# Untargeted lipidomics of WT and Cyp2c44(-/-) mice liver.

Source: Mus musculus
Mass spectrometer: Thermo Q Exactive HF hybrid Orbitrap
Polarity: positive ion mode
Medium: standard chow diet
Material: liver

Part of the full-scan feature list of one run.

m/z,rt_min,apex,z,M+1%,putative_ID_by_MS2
523.450,7.87,2.0e7,1,40,C36H59O2+
666.429,7.87,1.4e7,1,46,
786.508,7.88,1.8e7,1,50,C45H73NO8P+
447.317,7.88,1.1e7,1,28,
912.721,7.89,3.3e7,1,23,
512.466,7.89,1.5e7,1,37,CAR 24:0; C31H61NO4 [M+H]+
447.346,7.91,1.9e9,1,31,
696.476,7.91,6.9e7,1,48,
587.430,7.91,2.1e7,1,38,C36H59O6+
485.302,7.91,1.4e7,1,33,
469.328,7.91,1.0e7,1,31,C28H46NaO4+
622.468,7.92,5.9e7,1,42,
679.449,7.92,4.9e7,1,50,
800.581,7.92,2.6e7,1,55,
496.508,7.92,2.0e7,1,34,C32H66NO2+
836.524,7.92,1.3e7,1,55,C49H75NO8P+
910.714,7.93,1.6e8,1,62,
649.402,7.93,1.5e7,1,51,
464.372,7.93,1.5e7,1,32,
780.517,7.93,1.1e7,1,50,
854.571,7.94,1.1e8,1,57,PC 42:10; C50H80NO8P [M+H]+
822.565,7.96,3.1e7,1,48,C46H80NO9P [M+H]+
647.423,7.96,2.2e7,1,48,
778.540,7.97,7.6e7,1,49,
804.555,7.98,3.9e8,1,52,PC 38:7; C46H78NO8P [M+H]+
780.555,7.98,3.9e8,1,48,PC 36:5; C44H78NO8P [M+H]+
772.551,7.98,1.9e7,1,45,
622.504,7.98,1.1e7,1,43,
776.582,8.00,1.1e7,1,47,
608.488,8.00,1.1e7,1,41,
924.730,8.01,1.2e7,1,66,
638.499,8.02,5.3e7,1,42,C37H68NO7+
818.535,8.02,2.9e7,1,50,
788.545,8.02,2.5e7,1,46,C42H79NO10P+
850.596,8.02,2.3e7,1,53,
790.561,8.02,1.3e7,1,41,
830.571,8.04,9.1e8,1,53,
812.524,8.04,2.6e7,1,55,C47H75NO8P+
826.597,8.05,2.6e7,1,53,
900.561,8.05,1.9e7,1,52,PI 38:6; C47H79O13P [M+NH4]+
608.464,8.05,1.6e7,1,36,LPC 24:0; C32H66NO7P [M+H]+
587.467,8.05,1.3e7,1,41,
694.460,8.05,1.3e7,1,50,
461.362,8.07,2.5e8,1,33,
738.509,8.07,1.6e7,1,41,
762.508,8.08,1.1e8,1,47,C43H73NO8P+
754.540,8.08,6.2e7,1,48,
768.555,8.08,1.1e7,1,50,
808.513,8.10,1.3e8,1,45,PS 38:6; C44H74NO10P [M+H]+
856.586,8.10,2.0e7,1,57,PC 42:9; C50H82NO8P [M+H]+
557.456,8.11,9.2e7,1,40,
774.566,8.11,3.0e7,1,48,C42H81NO9P+
574.483,8.11,1.6e7,1,37,C36H64NO4+
834.529,8.11,1.4e7,1,42,
573.451,8.11,1.1e7,-,-,
792.555,8.13,1.4e8,1,50,C45H79NO8P+
788.524,8.13,1.4e8,1,50,C45H75NO8P+
675.544,8.13,1.4e7,1,43,SM 32:1;O2; C37H75N2O6P [M+H]+
806.570,8.15,7.3e8,1,51,PC 38:6; C46H80NO8P [M+H]+
818.570,8.15,3.1e7,1,53,C47H81NO8P+
839.555,8.15,1.1e7,1,54,
730.539,8.16,1.2e8,1,46,PC 32:2; C40H76NO8P [M+H]+
876.561,8.16,8.1e7,1,53,
701.560,8.16,4.7e7,1,43,SM 34:2;O2; C39H77N2O6P [M+H]+
599.503,8.16,1.1e7,1,39,
780.555,8.18,5.9e8,1,49,
756.555,8.18,5.3e8,1,46,PC 34:3; C42H78NO8P [M+H]+
902.577,8.18,2.5e7,1,57,PI 38:5; C47H81O13P [M+NH4]+
1536.097,8.18,1.5e7,1,91,
475.377,8.18,1.2e7,1,31,
541.461,8.20,5.7e7,1,43,C36H61O3+
523.450,8.20,2.6e7,1,39,C36H59O2+
333.206,8.21,2.2e7,1,20,C20H29O4+
738.508,8.21,2.0e7,1,46,C41H73NO8P+
762.508,8.21,1.8e7,1,50,
1562.111,8.21,1.7e7,1,97,
315.195,8.21,1.3e7,1,20,
782.570,8.23,1.0e9,1,49,
1564.126,8.23,3.2e7,1,94,
1538.111,8.23,1.8e7,1,93,
768.555,8.24,7.0e7,1,47,
784.515,8.24,3.5e7,1,46,
750.509,8.24,1.5e7,1,45,PE 37:6; C42H72NO8P [M+H]+
764.524,8.26,4.7e7,1,50,PE 38:6; C43H74NO8P [M+H]+
606.472,8.26,3.8e7,1,40,
794.570,8.26,3.2e7,1,46,
1588.128,8.26,1.2e7,1,90,
852.561,8.26,1.0e7,-,-,C43H83NO13P+
806.571,8.32,1.6e9,1,51,
201.638,8.32,1.2e7,-,-,
832.585,8.34,1.8e8,1,53,PC 40:7; C48H82NO8P [M+H]+
744.555,8.36,7.6e7,1,44,C41H79NO8P+
770.571,8.36,6.3e7,1,48,C43H81NO8P+
730.542,8.36,4.0e7,1,51,DG 44:12; C47H68O5 [M+NH4]+
740.524,8.36,3.8e7,1,42,C41H75NO8P+
792.555,8.36,3.8e7,1,50,
557.456,8.36,2.7e7,1,39,C36H61O4+
714.508,8.36,1.2e7,1,46,C39H73NO8P+
858.601,8.36,1.1e7,1,49,PC 42:8; C50H84NO8P [M+H]+
808.581,8.37,4.1e8,1,47,
1588.128,8.37,1.2e7,1,92,
1590.142,8.38,3.5e7,1,85,
782.571,8.40,1.6e9,1,49,
1564.128,8.40,1.5e8,1,97,
764.523,8.43,1.3e8,1,47,PE 38:6; C43H74NO8P [M+H]+
732.555,8.43,1.2e8,1,44,
1546.081,8.43,3.0e7,1,102,
541.461,8.43,1.4e7,1,37,C36H61O3+
1514.112,8.43,1.4e7,1,99,
820.585,8.45,6.0e7,1,52,
1540.127,8.45,4.2e7,1,96,
790.538,8.45,2.5e7,1,50,PE 40:7; C45H76NO8P [M+H]+
758.571,8.47,1.3e9,1,47,PC 34:2; C42H80NO8P [M+H]+
836.545,8.47,1.6e7,1,53,PS 40:6; C46H78NO10P [M+H]+
1516.128,8.48,2.4e8,1,94,
703.576,8.48,5.1e7,1,45,
1522.080,8.52,2.6e7,1,101,
904.592,8.52,1.4e7,1,60,
808.586,8.55,5.5e7,1,51,
682.541,8.55,4.3e7,1,46,DG 40:8; C43H68O5 [M+NH4]+
784.586,8.56,3.4e8,1,50,
796.585,8.56,6.5e7,1,52,C45H83NO8P+
740.524,8.56,6.1e7,1,46,PE 36:4; C41H74NO8P [M+H]+
766.538,8.56,4.1e7,1,48,
812.545,8.56,1.5e7,1,46,
766.576,8.56,1.2e7,1,49,
753.615,8.58,5.2e7,1,44,
860.617,8.58,1.4e7,1,58,
1592.159,8.58,1.2e7,1,87,
748.529,8.58,1.1e7,1,46,
834.602,8.61,1.6e9,1,53,
794.607,8.61,4.2e7,1,50,PC O-38:5; C46H84NO7P [M+H]+
746.570,8.61,2.9e7,1,42,
1550.112,8.61,1.4e7,1,89,
208.646,8.61,1.3e7,2,14,
720.554,8.61,9.8e6,1,46,PC 31:0; C39H78NO8P [M+H]+
772.586,8.63,3.3e8,1,48,
716.523,8.63,1.3e8,1,45,
768.591,8.63,5.4e7,1,48,C44H82NO7P [M+H]+
742.539,8.63,4.4e7,1,51,C41H77NO8P+
705.591,8.63,3.5e7,1,49,
203.179,8.63,1.2e7,1,16,C15H23+
267.210,8.63,1.0e7,1,20,C20H27+
541.461,8.64,1.4e8,1,39,C36H61O3+
523.450,8.64,5.4e7,1,40,C36H59O2+
684.557,8.64,2.7e7,1,47,DG 40:7; C43H70O5 [M+NH4]+
820.586,8.64,2.3e7,1,54,C47H83NO8P+
798.602,8.64,1.8e7,1,42,
717.589,8.64,1.7e7,-,-,
854.627,8.64,1.3e7,1,48,
828.614,8.64,1.1e7,1,46,C46H87NO9P+
837.615,8.65,8.0e7,1,28,
658.541,8.65,5.6e7,1,46,DG 38:6; C41H68O5 [M+NH4]+
744.591,8.65,2.3e7,1,46,
750.545,8.65,1.6e7,1,47,C43H77NO7P+
754.539,8.65,1.1e7,1,45,C42H77NO8P+
810.602,8.67,1.4e9,1,51,
724.529,8.67,1.2e7,1,46,C41H75NO7P+
202.646,8.67,9.8e6,2,14,
1473.044,8.68,1.5e7,1,111,
680.481,8.70,9.5e7,1,48,C42H67NO4P+
1570.175,8.70,7.9e7,1,96,
663.454,8.70,5.7e7,1,48,C42H64O4P+
1342.924,8.70,1.6e7,1,99,
1423.028,8.70,1.4e7,1,93,
1544.160,8.70,1.0e7,1,94,
760.586,8.71,8.7e8,1,47,
734.571,8.71,1.6e8,1,44,
1520.160,8.71,1.0e8,1,95,
1494.144,8.71,3.6e7,1,88,
1552.128,8.71,2.9e7,1,100,
792.554,8.73,9.9e7,1,50,PE 40:6; C45H78NO8P [M+H]+
1546.175,8.73,7.4e7,1,96,
1578.143,8.75,2.1e7,1,101,
786.602,8.77,1.2e9,1,49,
1572.190,8.77,8.8e7,1,96,
1554.144,8.78,3.1e7,1,100,
836.617,8.78,1.5e7,1,56,
731.607,8.80,1.1e8,1,45,
658.541,8.80,6.5e7,1,43,DG 38:6; C41H68O5 [M+NH4]+
684.557,8.80,5.3e7,1,49,DG 40:7; C43H70O5 [M+NH4]+
1536.097,8.80,3.5e7,1,97,
538.518,8.80,2.9e7,1,39,Cer 34:1;O2; C34H67NO3 [M+H]+
1580.155,8.80,1.3e7,1,94,
812.617,8.81,4.1e8,1,52,PC 38:3; C46H86NO8P [M+H]+
768.555,8.81,2.8e8,1,49,
824.617,8.81,3.8e7,1,54,C47H87NO8P+
718.539,8.83,2.3e7,1,45,C39H77NO8P+
776.560,8.83,1.5e7,1,53,
774.602,8.84,1.2e8,1,47,
862.633,8.84,6.9e7,1,57,PC 42:6; C50H88NO8P [M+H]+
748.586,8.84,3.4e7,1,47,PC 33:0; C41H82NO8P [M+H]+
1512.097,8.84,1.8e7,1,96,
744.555,8.86,2.3e8,1,45,
796.623,8.86,4.8e7,1,47,
718.575,8.86,3.6e7,1,46,PC O-32:1; C40H80NO7P [M+H]+
1488.097,8.86,2.0e7,1,89,
746.606,8.87,1.5e8,1,48,
800.618,8.87,1.4e8,1,52,C45H87NO8P+
686.573,8.87,3.5e7,1,46,
